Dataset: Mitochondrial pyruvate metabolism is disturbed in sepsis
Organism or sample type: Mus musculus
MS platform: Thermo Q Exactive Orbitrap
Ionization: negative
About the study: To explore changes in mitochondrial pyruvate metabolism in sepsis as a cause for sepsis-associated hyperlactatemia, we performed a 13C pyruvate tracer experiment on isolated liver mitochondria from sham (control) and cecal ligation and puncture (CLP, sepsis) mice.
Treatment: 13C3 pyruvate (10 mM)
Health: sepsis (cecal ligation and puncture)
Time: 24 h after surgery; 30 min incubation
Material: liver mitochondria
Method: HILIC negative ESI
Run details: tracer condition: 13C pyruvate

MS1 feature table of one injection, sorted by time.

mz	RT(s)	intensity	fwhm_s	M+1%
249.185	1790	7.9e6	12	17
99.009	1790	7.4e5	3	-
330.227	1791	1.1e6	16	-
320.198	1791	8.3e5	14	-
621.305	1792	2.2e6	14	29
399.285	1792	1.0e6	18	-
463.148	1794	6.5e5	61	-
296.222	1794	2.6e6	14	19
297.253	1795	6.3e5	14	-
227.212	1795	5.9e5	17	-
485.359	1796	1.2e6	13	27
99.009	1796	7.7e5	6	-
433.306	1797	1.7e6	13	-
462.151	1797	8.8e5	60	-
323.257	1797	6.2e5	12	-
467.348	1797	1.4e6	21	30
533.288	1797	1.1e6	12	30
301.059	1797	5.7e5	48	-
337.204	1798	1.1e7	11	17
431.264	1798	6.6e5	11	-
271.227	1798	1.1e7	3	-
461.151	1798	4.8e6	70	-
397.306	1798	1.6e6	17	29
571.289	1799	6.4e6	11	30
362.235	1799	8.4e5	11	-
550.459	1799	7.6e5	13	30
439.103	1800	5.6e5	29	-
407.326	1800	8.6e5	32	30
271.227	1801	1.2e7	10	17
99.009	1801	7.2e5	7	-
557.289	1801	9.8e5	13	30
342.263	1802	1.3e6	14	23
483.343	1803	9.5e5	33	-
380.279	1804	6.2e6	13	24
299.258	1804	2.0e6	18	19
505.301	1804	1.4e6	11	-
496.267	1804	2.0e6	13	-
376.269	1804	1.8e6	17	-
401.129	1805	2.5e6	71	-
284.222	1805	1.0e7	26	17
345.241	1805	8.8e6	11	24
483.272	1805	5.4e6	11	22
434.236	1805	2.2e6	11	24
531.317	1805	6.1e5	11	-
386.235	1805	6.0e5	11	-
368.279	1806	9.5e5	26	-
299.232	1807	3.4e6	13	17
381.230	1808	8.7e6	11	19
437.107	1808	1.2e6	43	-
369.274	1808	2.7e6	15	20
588.467	1808	7.2e5	60	-
339.198	1809	1.2e7	13	20
321.242	1809	4.7e6	12	20
429.296	1809	1.2e6	13	27
457.279	1810	1.1e6	11	-
351.252	1810	1.6e6	13	22
99.009	1810	7.1e5	7	-
597.304	1811	5.8e6	12	-
405.286	1811	1.1e6	11	23
388.251	1811	1.1e6	10	-
354.263	1812	1.4e7	13	-
376.261	1812	2.0e6	13	20
197.154	1812	1.7e6	13	-
386.289	1812	1.1e6	14	22
686.539	1813	5.3e5	13	-
425.256	1813	5.4e6	10	21
142.124	1813	3.8e6	17	8
355.266	1814	3.1e6	11	-
559.304	1814	6.9e5	12	41
393.310	1814	1.8e6	13	25
598.308	1814	1.7e6	12	20
275.200	1815	1.5e6	13	-
522.283	1815	8.0e5	21	-
478.328	1816	5.9e5	13	-
431.311	1816	1.0e6	18	-
469.283	1817	2.8e6	10	21
114.092	1817	1.7e6	25	-
430.364	1818	2.2e6	17	25
370.342	1818	6.9e5	17	-
629.518	1818	6.5e5	11	43
418.306	1819	5.7e5	14	-
513.310	1820	1.3e6	11	26
426.369	1820	5.3e5	43	-
585.305	1820	6.7e5	11	-
535.304	1821	6.3e5	11	-
304.227	1821	7.8e5	18	-
361.185	1821	5.9e5	12	-
196.170	1822	1.7e6	39	13
393.293	1822	6.3e5	10	-
321.209	1823	1.3e6	10	-
557.337	1823	5.5e5	11	-
406.270	1824	1.4e6	12	22
368.326	1824	2.2e6	21	23
239.201	1824	2.0e6	29	-
346.248	1824	1.9e6	11	19
496.411	1824	1.5e6	17	31
253.208	1824	1.2e6	12	-
429.352	1824	1.0e6	14	-
158.119	1825	9.9e6	37	-
401.301	1825	1.3e6	61	23
404.304	1825	6.8e5	18	-
583.476	1825	6.1e5	12	-
415.316	1826	1.3e7	29	23
428.348	1826	4.0e6	14	-
272.222	1826	7.0e5	13	-
227.212	1827	6.0e6	16	13
427.317	1827	5.2e6	16	25
391.272	1827	2.3e6	37	19
416.300	1827	1.6e6	24	-
443.300	1827	8.3e5	11	29
403.272	1827	1.6e6	14	-
405.269	1827	5.9e5	8	-
353.315	1828	6.2e5	13	-
643.318	1828	1.3e6	13	-
413.337	1828	1.3e6	17	-
159.122	1828	9.0e5	36	-
286.237	1828	5.8e5	14	-
417.322	1829	5.7e5	17	-
283.238	1829	4.3e6	16	-
414.377	1829	1.3e6	14	-
248.201	1829	8.9e5	14	-
240.233	1830	1.0e6	13	-
99.009	1831	8.2e5	23	-
413.373	1832	5.3e6	14	-
586.646	1832	7.6e5	10	33
439.321	1833	9.1e5	34	-
227.201	1833	1.2e7	2	-
253.364	1833	1.2e7	5	-
347.257	1833	8.4e5	11	-
284.241	1833	7.6e5	15	-
501.354	1833	7.4e5	20	-
332.269	1835	1.0e6	72	-
415.352	1836	5.6e5	32	-
353.279	1836	1.3e6	14	-
340.284	1836	5.3e5	14	-
252.358	1837	1.5e6	12	-
619.319	1837	9.2e5	12	-
526.459	1837	1.5e6	18	32
468.380	1837	1.1e6	26	-
559.477	1837	5.4e5	7	-
422.326	1838	7.0e5	28	30
325.215	1839	6.9e6	11	25
172.098	1839	3.2e6	16	10
408.358	1839	6.8e5	14	-
241.217	1839	5.4e6	13	17
369.274	1839	1.5e6	14	20
418.335	1839	7.1e5	15	-
323.257	1840	1.2e6	13	-
338.268	1840	8.0e5	13	-
424.342	1840	1.7e6	18	34
99.009	1841	8.5e5	5	-
486.390	1841	7.2e5	48	-
213.074	1842	5.3e5	17	-
353.268	1843	1.0e6	15	24
390.267	1844	2.0e6	10	-
403.316	1844	8.3e5	32	-
427.389	1844	1.4e7	14	27
355.294	1844	6.4e6	26	-
417.332	1844	2.8e6	19	-
483.380	1844	2.6e6	18	28
303.223	1844	6.8e5	12	-
423.358	1844	5.7e5	19	-
602.329	1844	5.4e5	11	-
633.492	1844	5.3e5	13	43
254.248	1846	2.3e6	15	20
356.298	1846	1.4e6	25	-
318.242	1847	4.1e6	12	22
499.338	1847	6.4e5	17	-
239.059	1847	5.7e5	13	-
299.269	1847	1.4e6	25	-
530.370	1848	9.9e5	14	-
99.009	1848	7.2e5	7	-
511.304	1848	6.6e5	11	-
429.396	1848	5.2e5	13	-
382.294	1849	3.0e6	13	26
279.223	1849	1.5e6	14	-
473.282	1849	5.7e6	10	30
265.216	1849	2.1e6	13	-
253.216	1850	1.1e7	2	-
444.343	1850	1.4e6	17	22
359.289	1850	1.0e6	24	-
384.321	1851	7.6e5	17	-
277.208	1851	5.6e5	11	-
277.210	1851	5.2e5	9	-
609.492	1852	9.0e5	15	44
346.284	1852	7.1e5	60	-
99.009	1852	7.0e5	5	-
324.253	1852	5.9e5	14	-
409.342	1852	8.2e5	32	30
471.380	1853	6.2e5	21	-
524.299	1854	8.0e6	13	27
255.223	1854	1.1e6	3	-
407.326	1854	9.0e5	23	24
595.319	1854	6.2e5	14	-
253.208	1855	7.6e5	7	-
299.258	1856	4.5e6	14	20
253.209	1856	1.3e6	6	24
363.218	1857	6.1e5	11	-
388.295	1857	6.0e5	12	-
455.348	1858	7.6e5	18	-
586.495	1858	1.2e6	9	24
448.317	1859	6.9e5	13	-
401.337	1859	1.5e6	19	25
335.218	1859	1.1e6	10	24
393.293	1859	5.5e5	5	-
507.442	1860	1.9e6	9	34
397.306	1860	1.3e6	13	-
699.578	1860	5.4e5	8	44
585.492	1860	3.0e6	10	-
253.209	1860	1.3e6	11	-
599.508	1860	1.0e6	9	-
323.152	1860	9.4e5	102	-
314.269	1860	7.0e5	10	-
383.173	1862	4.4e6	133	12
253.224	1862	1.4e6	5	-
123.012	1864	1.2e6	88	-
443.348	1864	7.1e5	67	-
581.457	1864	1.8e6	7	41
328.222	1864	5.1e5	9	-
376.320	1865	6.6e5	16	-
677.454	1866	9.0e5	9	59
621.334	1866	7.1e5	12	40
363.207	1866	1.2e7	13	-
659.507	1866	9.3e6	13	49
673.523	1866	2.4e6	13	49
284.245	1866	7.8e5	11	-
366.208	1867	1.1e6	13	-
851.568	1867	5.2e5	15	75
603.354	1867	1.6e6	11	39
72.833	1867	9.7e5	8	-
437.235	1867	7.2e5	11	-
528.474	1867	7.0e5	53	-
554.385	1867	6.5e5	10	-
283.242	1868	2.5e6	13	-
773.592	1868	1.3e6	14	50
81.810	1868	7.6e5	11	-
365.205	1868	4.0e6	13	-
327.218	1868	1.3e6	14	-
409.234	1868	1.2e6	11	-
255.251	1868	5.8e5	9	-
283.237	1869	7.2e5	7	-
283.232	1869	6.0e5	5	-
325.273	1870	1.1e6	13	-
501.306	1870	5.8e5	14	-
254.248	1870	2.7e6	11	-
327.223	1870	2.7e6	12	33
755.629	1870	8.5e5	9	57
427.157	1870	6.3e5	12	-
364.211	1871	2.9e6	13	14
327.241	1871	2.6e6	12	-
330.241	1871	7.4e5	4	-
393.293	1871	5.6e5	16	-
241.217	1871	1.2e7	11	16
213.074	1872	6.9e5	34	-
327.215	1872	6.7e5	13	-
327.250	1872	5.7e5	9	-
439.316	1872	1.1e6	13	-
579.390	1872	5.9e5	11	-
267.243	1873	1.1e6	14	25
330.242	1873	6.5e5	5	-
132.923	1874	4.3e6	123	-
525.281	1874	3.6e6	28	-
556.385	1874	1.3e6	12	-
306.240	1874	5.8e5	5	-
70.166	1875	7.4e5	5	-
653.454	1875	5.5e5	5	-
447.343	1875	5.4e5	12	-
378.336	1875	2.2e6	13	-
413.235	1875	1.3e6	11	-
259.234	1875	6.6e5	16	-
303.240	1876	4.2e6	14	-
385.234	1876	1.1e6	12	28
731.629	1876	9.1e5	6	-
524.278	1877	1.3e7	27	-
75.810	1877	1.3e6	13	-
682.577	1877	7.4e5	12	55
530.384	1877	5.9e5	15	-
440.364	1877	5.6e5	10	-
101.934	1878	2.2e6	48	-
306.242	1878	1.0e6	5	-
403.156	1878	8.9e5	11	-
341.279	1878	6.5e5	13	-
304.223	1878	6.2e5	13	-
170.118	1878	2.0e6	23	-
502.284	1878	7.5e5	21	-
304.226	1879	1.3e6	12	-
800.602	1879	6.5e5	13	-
500.277	1879	1.4e7	25	-
820.519	1879	7.9e6	37	31
387.321	1879	3.8e6	19	24
425.337	1879	2.4e6	14	29
461.248	1879	2.0e6	10	47
749.592	1879	1.9e6	17	-
342.208	1879	1.1e6	14	-
280.225	1879	1.0e6	7	-
628.363	1879	6.5e5	11	48
219.050	1879	6.0e5	21	-
923.501	1880	4.1e6	10	47
279.246	1880	1.1e6	11	-
526.284	1880	7.0e5	23	-
798.563	1880	6.7e5	16	-
102.932	1880	6.0e5	101	-
461.314	1880	5.6e5	7	-
279.223	1880	8.2e6	5	23
279.218	1880	2.0e6	7	-
303.217	1880	1.4e6	11	-
465.285	1880	6.3e5	12	-
303.287	1880	6.2e5	13	-
341.268	1880	5.7e5	12	-
363.276	1880	5.4e5	6	-
339.207	1881	1.4e7	14	22
773.522	1881	2.9e6	37	24
389.234	1881	2.3e6	14	23
379.156	1881	1.5e6	10	-
282.242	1881	1.2e6	13	-
534.385	1881	5.9e5	15	-
483.295	1881	5.8e5	16	-
819.515	1881	1.6e7	35	-
635.507	1881	1.1e7	15	42
303.219	1881	2.5e6	12	-
325.236	1881	2.2e6	14	30
493.364	1881	2.2e6	11	34
797.522	1881	8.4e5	23	-
629.454	1881	6.3e5	11	55
677.583	1881	5.7e5	17	-
501.281	1882	3.8e6	27	-
303.245	1882	1.4e6	13	-
303.214	1882	1.2e6	10	-
72.717	1882	1.2e6	11	-
750.595	1883	1.3e6	14	-
339.252	1883	1.0e6	13	-
827.568	1883	7.6e5	13	69
303.212	1883	7.5e5	10	-
259.242	1883	7.4e5	14	-
319.226	1883	6.7e5	12	-
649.523	1883	3.5e6	16	48
399.219	1883	8.3e5	14	-
870.533	1883	5.8e5	25	-
303.249	1883	5.3e5	5	-
116.928	1884	1.4e7	103	-
116.921	1884	9.2e6	91	8
279.240	1884	8.5e6	12	19
161.045	1884	7.6e6	87	-
99.926	1884	7.1e6	172	-
132.923	1884	6.3e6	76	-
795.516	1884	5.5e6	27	47
341.204	1884	4.8e6	13	-
113.926	1884	3.7e6	119	-
117.919	1884	2.5e6	42	-
110.976	1884	2.0e6	121	-
128.950	1884	1.7e6	171	-
117.929	1884	1.7e6	59	-
532.388	1884	1.5e6	14	-
98.939	1884	1.2e6	102	-
279.281	1884	1.1e6	11	-
132.942	1884	1.1e6	130	-
204.087	1884	9.9e5	81	-
556.433	1884	9.7e5	18	-
306.242	1884	9.6e5	9	-
114.934	1884	7.6e5	27	-
295.227	1884	7.1e5	10	-
147.030	1884	7.1e5	20	-
311.167	1884	7.0e5	19	-
325.183	1884	6.5e5	16	-
562.483	1884	6.3e5	12	-
213.073	1884	5.9e5	10	-
331.226	1884	5.5e5	12	-
85.727	1884	5.4e5	14	-
559.408	1884	5.4e5	18	-
279.244	1884	2.2e6	10	-
339.299	1884	2.0e6	14	-
133.924	1884	6.7e5	48	-
191.019	1884	5.3e5	13	-
127.076	1884	5.2e5	192	-
175.097	1885	5.6e5	51	-
477.281	1885	2.0e6	25	-
772.519	1886	1.1e7	25	-
279.224	1886	9.8e6	9	18
367.242	1886	5.1e6	34	20
101.934	1886	2.7e6	89	-
869.530	1886	1.0e6	23	-
394.262	1886	7.9e5	36	-
441.285	1886	6.5e5	11	-
482.333	1886	5.3e5	21	-
611.507	1887	8.7e6	15	42
315.208	1887	6.2e6	12	18
131.944	1887	3.8e6	178	-
626.526	1887	1.4e6	13	23
383.255	1887	8.7e5	25	-
418.298	1887	8.6e5	9	-
145.014	1887	7.2e5	17	-
605.455	1887	7.1e5	14	-
476.277	1887	7.8e6	29	-
282.239	1887	7.9e5	14	-
402.311	1887	5.7e5	14	44
369.274	1888	1.0e6	15	-
99.009	1888	8.4e5	37	-
803.569	1888	6.5e5	13	68
411.321	1888	6.5e5	22	-
625.523	1888	3.1e6	15	-
